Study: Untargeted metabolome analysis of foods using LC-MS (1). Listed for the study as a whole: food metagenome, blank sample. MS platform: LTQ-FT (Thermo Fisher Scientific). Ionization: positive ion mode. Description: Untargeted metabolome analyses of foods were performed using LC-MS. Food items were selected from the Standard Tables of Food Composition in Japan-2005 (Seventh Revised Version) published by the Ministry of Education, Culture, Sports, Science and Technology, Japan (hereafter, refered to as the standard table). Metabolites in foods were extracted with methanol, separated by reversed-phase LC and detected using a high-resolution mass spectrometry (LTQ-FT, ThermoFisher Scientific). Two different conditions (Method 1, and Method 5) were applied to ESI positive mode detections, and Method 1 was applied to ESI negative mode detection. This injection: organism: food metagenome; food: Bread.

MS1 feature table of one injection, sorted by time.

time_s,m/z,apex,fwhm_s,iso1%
3712,524.371,3.1e4,44,-
3712,748.642,3.1e4,38,-
3712,520.461,2.7e4,21,-
3712,677.021,2.5e4,31,-
3712,480.489,2.1e4,20,-
3712,662.384,1.9e4,24,-
3712,314.270,1.8e4,28,-
3715,362.290,1.0e5,24,13
3715,705.455,9.6e4,27,34
3715,195.138,8.3e4,20,-
3715,354.263,8.2e4,31,-
3715,571.435,6.5e4,20,-
3715,964.824,6.1e4,31,-
3715,550.386,5.9e4,319,-
3715,962.239,5.8e4,31,-
3715,959.665,4.9e4,23,-
3715,425.289,4.5e4,17,-
3715,612.644,4.2e4,24,-
3715,967.421,3.9e4,35,-
3715,660.504,3.8e4,13,-
3715,675.743,3.5e4,17,-
3715,747.083,3.4e4,39,-
3715,562.071,3.3e4,20,-
3715,462.342,3.2e4,35,-
3715,673.216,3.2e4,24,-
3715,1008.754,3.1e4,27,-
3715,702.003,1.7e4,24,-
3718,723.402,1.1e5,28,44
3718,710.407,8.0e4,24,52
3718,1097.552,6.9e4,31,-
3718,562.950,6.2e4,28,-
3718,563.831,5.2e4,24,-
3718,517.716,5.0e4,28,-
3718,561.192,4.8e4,24,-
3718,727.400,4.3e4,24,-
3718,471.348,4.1e4,20,-
3718,1018.691,4.0e4,20,-
3718,435.346,3.5e4,35,-
3718,1035.709,2.9e4,20,-
3718,1033.662,2.3e4,35,-
3718,661.284,2.0e4,20,136
3721,369.204,7.2e4,38,-
3721,515.842,6.6e4,35,-
3721,550.315,5.3e4,24,-
3721,614.739,4.5e4,31,-
3721,797.408,2.1e4,28,-
3724,397.306,4.8e4,28,-
3724,1049.637,3.7e4,10,-
3724,703.427,2.6e4,31,-
3724,510.319,2.5e4,18,-
3728,478.337,3.3e4,27,-
3728,534.321,2.6e4,18,-
3728,1013.700,2.5e4,40,-
3736,378.248,2.1e4,159,-
3736,401.214,9.3e3,14,-
3745,642.406,3.2e4,22,-
3745,440.267,1.4e4,142,-
3754,427.266,1.9e4,19,-
3754,411.358,1.6e4,21,-
3754,422.312,1.3e4,16,-
3758,244.190,5.0e4,21,13
3758,484.303,4.1e4,21,-
3758,373.306,3.5e4,27,16
3758,550.314,2.2e4,27,27
3758,612.644,8.8e3,85,-
3758,381.313,8.1e3,18,-
3772,393.274,1.6e4,24,-
3772,993.085,9.6e3,16,-
3782,556.361,2.3e4,21,26
3788,717.366,1.8e4,14,-
3788,712.410,1.7e4,17,-
3788,515.321,1.4e4,14,-
3788,409.243,1.0e4,24,-
3788,353.268,9.3e3,20,-
3791,365.316,8.4e4,20,24
3791,677.374,2.6e4,20,38
3791,568.367,1.4e4,18,-
3791,573.325,1.3e4,24,-
3791,552.352,8.5e3,14,-
3794,543.293,1.6e4,18,-
3794,361.284,1.4e4,34,-
3794,347.242,1.3e4,24,-
3799,387.358,1.2e4,18,-
3803,536.335,2.0e4,28,30
3803,367.332,1.7e4,23,-
3803,314.269,9.9e3,22,-
3806,693.369,1.5e4,14,-
3806,710.393,1.2e4,17,-
3810,344.243,2.0e4,23,-
3810,551.389,1.4e4,213,-
3810,534.320,1.2e4,34,-
3820,510.319,2.4e4,26,30
3820,331.081,1.4e4,20,-
3820,395.289,9.2e3,47,-
3820,383.328,8.5e3,23,-
3824,512.334,5.5e4,26,28
3824,346.258,3.7e4,22,16
3827,311.221,3.7e4,26,19
3827,351.213,1.9e4,18,25
3827,293.211,1.2e4,26,-
3827,517.715,8.3e3,49,-
3830,765.467,1.1e4,25,-
3830,460.325,9.7e3,34,-
3833,198.185,1.1e4,355,-
3835,343.118,1.6e4,21,-
3835,967.418,8.1e3,18,-
3839,838.557,1.1e4,109,-
3839,613.819,1.0e4,23,-
3842,272.258,2.6e4,20,18
3845,550.314,3.7e4,24,27
3845,717.367,9.9e3,17,-
3845,712.411,9.8e3,27,-
3845,301.070,8.3e3,25,-
3848,614.738,1.0e4,71,-
3850,381.311,2.3e4,30,25
3850,356.279,1.6e4,20,-
3850,556.361,1.3e4,21,-
3850,765.457,1.2e4,110,-
3856,536.334,5.7e4,26,27
3856,200.237,1.2e4,23,-
3856,392.279,1.0e4,170,-
3862,326.232,1.5e4,21,-
3862,814.557,9.5e3,137,-
3868,476.276,2.6e4,19,-
3868,494.288,2.0e4,19,-
3868,393.309,8.8e3,35,-
3874,838.561,1.3e4,49,-
3876,738.517,2.1e4,26,51
3876,706.522,1.9e4,22,45
3876,720.506,1.8e4,19,45
3876,357.311,1.4e4,29,-
3876,694.510,1.3e4,22,-
3876,562.950,1.1e4,178,-
3876,964.826,1.0e4,23,-
3876,644.515,9.0e3,16,-
3876,563.834,8.5e3,28,-
3878,676.497,2.2e4,12,36
3878,658.491,1.1e4,16,-
3878,747.079,8.1e3,95,-
3880,962.235,1.1e4,113,-
3880,843.093,9.9e3,55,-
3880,614.739,9.5e3,50,-
3880,724.538,9.2e3,22,-
3880,662.523,9.1e3,19,-
3880,688.514,8.7e3,28,-
3883,304.284,1.3e4,35,-
3894,550.314,3.6e4,29,30
3899,313.237,1.3e4,33,-
3899,747.077,7.9e3,15,-
3908,462.342,2.8e4,41,25
3908,379.295,1.9e4,26,23
3908,959.666,9.1e3,46,-
3919,498.319,2.2e4,20,-
3923,626.411,1.9e4,35,-
3926,738.519,1.9e4,25,46
3926,706.525,1.7e4,21,55
3926,476.277,1.4e4,28,24
3926,720.502,1.2e4,21,51
3926,494.288,1.2e4,21,-
3926,964.821,1.1e4,40,-
3926,694.510,9.9e3,21,-
3926,644.510,9.4e3,18,-
3926,688.517,7.9e3,21,-
3929,360.238,9.7e3,322,-
3929,662.525,8.5e3,24,-
3929,724.539,8.1e3,15,-
3929,612.643,8.0e3,107,-
3932,510.319,7.1e4,24,29
3934,274.274,2.0e4,24,-
3937,943.526,3.2e4,18,54
3937,934.176,1.1e4,18,101
3937,322.185,1.0e4,66,-
3937,517.716,9.6e3,119,-
3937,750.202,9.0e3,143,-
3940,214.253,8.6e3,18,-
3947,729.595,8.0e3,118,-
3950,765.460,1.5e4,420,-
3954,552.329,2.8e4,19,24
3954,563.832,7.9e3,126,-
3960,304.284,1.4e4,22,-
3966,470.287,3.1e4,21,-
3966,343.267,1.2e4,219,-
3966,492.274,8.8e3,17,-
3970,348.274,1.3e4,50,-
3970,353.229,1.1e4,30,-
3970,747.083,8.2e3,17,-
3974,402.284,1.1e4,20,-
3977,510.317,1.9e4,20,-
3977,962.237,9.0e3,44,-
3977,648.397,8.3e3,30,-
3980,512.334,2.6e4,24,-
3983,655.276,5.7e4,22,41
3983,392.280,9.8e3,122,-
3987,381.311,6.0e4,40,26
3987,518.324,2.2e4,25,-
3993,648.515,8.5e3,121,-
4005,706.585,1.0e4,75,-
4005,1120.611,9.0e3,28,-
4009,351.214,9.0e3,17,-
4009,293.211,7.8e3,70,-
4011,329.232,5.3e4,22,-
4011,311.221,1.7e4,34,-
4011,679.440,1.3e4,14,-
4011,510.287,1.2e4,22,-
4013,346.258,4.6e4,25,23
4013,626.499,3.1e4,16,39
4013,229.143,2.0e4,25,-
4013,695.382,1.5e4,16,-
4013,712.412,1.2e4,38,-
4013,720.504,1.1e4,18,-
4013,449.268,9.7e3,22,-
4013,496.340,8.2e3,64,-
4013,674.482,8.1e3,24,-
4016,688.515,1.6e4,14,47
4016,280.263,1.5e4,18,-
4016,658.488,1.1e4,18,-
4019,242.284,1.1e4,24,-
4019,672.523,9.5e3,11,-
4019,702.498,8.0e3,19,-
4022,534.319,2.8e4,34,30
4022,681.454,2.2e4,16,-
4022,959.662,8.8e3,27,-
4024,628.514,5.4e4,17,39
4027,562.950,1.3e4,84,-
4027,710.400,1.1e4,25,-
4027,788.325,1.0e4,25,-
4029,295.227,5.7e4,22,18
4029,426.192,1.0e4,18,-
4029,612.645,9.8e3,95,-
4029,234.114,9.4e3,22,-
4029,376.286,8.9e3,116,-
4029,783.578,7.9e3,64,-
4029,713.398,7.9e3,27,-
4033,714.399,8.2e4,22,-
4033,1029.675,7.9e4,20,63
4033,625.468,4.1e4,20,-
4033,643.478,3.6e4,16,-
4033,719.406,3.0e4,22,37
4033,515.343,2.1e4,14,46
4033,369.204,1.8e4,22,-
4033,362.290,1.8e4,25,34
4033,680.965,1.7e4,14,-
4033,426.287,1.5e4,48,-
4033,364.269,1.2e4,114,-
4033,226.128,1.2e4,22,-
4033,516.972,1.1e4,165,-
4033,354.263,1.1e4,22,-
4033,1083.594,9.8e3,16,-
4036,408.277,1.9e4,107,33
4040,552.330,1.7e4,31,-
4040,706.590,1.2e4,20,-
4040,413.233,9.1e3,41,-
4044,357.245,1.4e4,20,-
4051,367.331,5.3e4,20,27
4051,1126.499,1.5e4,13,-
4051,518.327,9.8e3,21,-
4058,748.641,1.1e4,53,-
4058,677.017,1.0e4,51,-
4060,722.521,3.8e4,32,42
4060,695.385,3.2e4,22,-
4060,349.321,2.2e4,22,-
4060,677.550,1.5e4,35,-
4060,959.683,1.4e4,80,-
4060,712.413,1.3e4,19,-
4060,738.521,1.0e4,22,-
4064,708.540,9.0e4,28,50
4064,678.514,6.8e4,28,33
4064,740.531,4.8e4,28,52
4064,1012.677,4.5e4,16,57
4064,690.526,4.3e4,38,-
4064,692.551,3.3e4,25,41
4064,646.527,3.3e4,28,-
4064,696.525,2.6e4,22,-
4064,694.564,2.1e4,25,-
4064,724.539,1.7e4,25,42
4064,644.512,1.2e4,52,-
4064,772.521,8.7e3,22,-
4067,726.554,4.4e4,28,41
4067,664.538,3.8e4,25,37
4067,647.512,2.6e4,521,-
4067,727.555,2.1e4,28,38
4067,662.521,1.9e4,32,-
4067,758.546,1.9e4,28,-
4067,706.527,1.6e4,16,-
4067,517.716,1.5e4,90,-
4067,562.071,1.3e4,63,-
4067,1124.108,1.1e4,42,-
4067,561.194,9.7e3,147,-
4067,502.240,9.6e3,35,-
4067,688.514,9.4e3,15,-
4067,673.217,8.5e3,16,-
4067,318.348,8.0e3,18,-
4067,759.539,8.0e3,25,-
4070,298.274,7.6e4,25,20
4070,648.544,4.0e4,28,37
4070,522.436,3.2e4,19,-
4070,747.084,1.6e4,22,-
4070,1105.836,1.6e4,19,-
4070,754.513,1.3e4,25,-
4070,394.623,1.2e4,53,-
4073,710.558,1.5e4,32,-
4073,729.591,1.3e4,108,-
4076,222.170,5.2e4,34,-
4076,612.644,1.2e4,40,-
4076,680.536,8.3e3,28,-
4079,227.125,1.9e4,37,-
4082,717.190,1.9e4,15,-
4082,964.813,1.5e4,46,-
4082,719.183,1.3e4,15,-
4086,504.424,1.3e4,16,-
4086,839.553,7.9e3,50,-
4090,657.576,5.7e4,21,-
4090,358.295,4.0e4,24,20
4090,674.537,1.8e4,23,-
4090,729.586,1.2e4,55,-
4090,380.276,9.7e3,12,-
4090,610.564,8.9e3,124,-
4090,329.231,8.3e3,48,-
4095,690.536,6.0e4,24,-
4095,660.505,3.0e4,52,41
4095,672.523,2.2e4,24,44
4095,658.592,2.1e4,16,-
4095,691.529,1.9e4,56,46
4095,800.385,1.9e4,23,-
4095,628.516,1.6e4,27,40
4095,510.317,1.5e4,27,-
4095,967.411,1.1e4,78,-
4095,282.279,9.9e3,27,-
4095,1381.107,9.2e3,31,-
4095,847.060,8.8e3,27,-
4099,630.530,1.0e5,23,43
4099,811.619,1.9e4,16,-
4103,534.319,6.2e4,26,30
4103,686.556,3.5e4,15,43
4103,1023.662,1.6e4,19,-
4103,747.084,8.9e3,56,-
4103,677.017,8.5e3,184,-
4106,683.468,1.1e4,34,-
4110,409.256,4.2e4,25,22
4110,369.263,3.8e4,25,-
4110,404.300,3.7e4,25,20
4110,387.274,2.8e4,25,-
4110,311.221,2.2e4,43,23
4113,464.358,9.7e4,43,25
4113,378.248,1.4e4,35,-
4113,418.317,1.2e4,14,-
4113,362.290,1.0e4,60,-
4117,223.096,1.1e4,20,-
4117,494.287,1.0e4,20,-
4120,440.277,5.5e4,27,22
4120,288.290,1.1e4,20,-
4124,560.326,1.3e4,39,-
4124,297.242,1.3e4,39,-
4124,422.294,1.1e4,62,-
4127,353.230,2.7e4,46,20
4127,348.274,2.6e4,46,19
4127,476.277,1.4e4,24,-
4130,536.335,6.4e4,31,25
4134,750.201,8.9e3,123,-
4141,758.558,7.9e3,50,-
4145,630.530,5.2e4,24,38
4145,646.526,2.0e4,21,-
4145,691.527,1.7e4,27,-
4145,282.279,8.6e3,17,-
4148,686.557,2.3e4,21,-
4148,722.520,2.2e4,24,-
4148,660.506,2.1e4,27,44
4148,708.543,1.9e4,27,50
4148,674.538,1.6e4,30,-
4148,672.523,1.5e4,24,-
4148,387.274,1.3e4,19,-
4148,642.496,1.0e4,23,-
4148,677.556,9.4e3,34,-
4148,562.070,8.7e3,49,-
4150,628.515,1.4e4,27,36
4150,404.300,1.1e4,22,-
4153,690.530,5.0e4,27,-
4153,658.535,9.7e3,27,-
4155,510.318,1.7e4,27,-
4155,520.340,8.9e3,34,-
4158,832.613,2.8e4,17,47
4161,515.322,4.2e4,19,31
4161,555.313,3.5e4,19,26
4161,353.268,3.0e4,19,20
4161,497.311,1.3e4,21,-
4164,843.094,1.0e4,67,-
4167,964.450,3.4e4,23,49
4171,494.288,1.9e4,20,-
4171,517.716,9.6e3,102,-
4174,392.282,1.0e4,291,-
4174,839.563,8.7e3,172,-
4174,309.205,8.2e3,29,-
4176,358.295,1.2e4,16,25
4183,360.238,7.9e3,192,-
4186,512.334,2.0e4,24,26
4190,295.226,2.4e4,41,-
4190,413.233,9.0e3,137,-
4192,362.290,1.5e4,24,-
4192,861.551,1.1e4,52,-
4194,648.514,1.1e4,205,-
